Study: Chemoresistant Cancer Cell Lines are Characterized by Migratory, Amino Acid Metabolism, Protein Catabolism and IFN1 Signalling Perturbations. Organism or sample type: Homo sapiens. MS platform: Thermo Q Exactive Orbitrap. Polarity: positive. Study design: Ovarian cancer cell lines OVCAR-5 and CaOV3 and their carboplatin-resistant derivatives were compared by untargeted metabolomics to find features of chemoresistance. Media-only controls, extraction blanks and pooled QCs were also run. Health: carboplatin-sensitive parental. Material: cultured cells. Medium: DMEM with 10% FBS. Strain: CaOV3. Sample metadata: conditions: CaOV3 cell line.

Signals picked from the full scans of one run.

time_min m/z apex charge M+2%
10.48 202.119 1.5e6 - -
10.48 328.842 9.6e5 - -
10.49 392.149 4.5e6 - -
10.49 130.031 2.3e6 - -
10.49 341.262 2.2e6 - -
10.49 224.128 1.5e6 - -
10.49 128.071 9.7e5 - -
10.51 545.181 1.4e6 - -
10.51 104.071 1.0e6 - -
10.51 212.105 9.4e5 - -
10.54 248.149 4.4e6 - -
10.54 130.063 2.4e6 - -
10.55 152.032 5.0e6 - -
10.55 281.074 2.9e6 - -
10.55 383.145 2.3e6 - -
10.55 395.215 1.3e6 - -
10.55 585.441 1.1e6 - -
10.57 147.076 3.1e6 - -
10.57 131.048 2.5e6 - -
10.58 797.241 1.7e6 - -
10.58 311.965 1.0e6 - -
10.58 220.191 9.8e5 - -
10.60 130.060 4.5e6 - -
10.60 301.150 3.4e6 - -
10.60 194.085 2.4e6 - -
10.60 471.374 1.9e6 - -
10.60 455.349 1.6e6 - -
10.60 476.328 1.5e6 - -
10.60 85.052 1.3e6 - -
10.61 701.492 2.4e6 - -
10.61 130.013 1.8e6 - -
10.61 141.066 1.5e6 - -
10.61 116.071 1.4e6 - -
10.61 613.223 1.1e6 - -
10.61 453.845 1.1e6 - -
10.63 106.087 1.4e6 - -
10.63 197.053 1.2e6 - -
10.64 132.134 9.8e5 - -
10.66 160.097 1.8e6 - -
10.66 211.069 1.8e6 - -
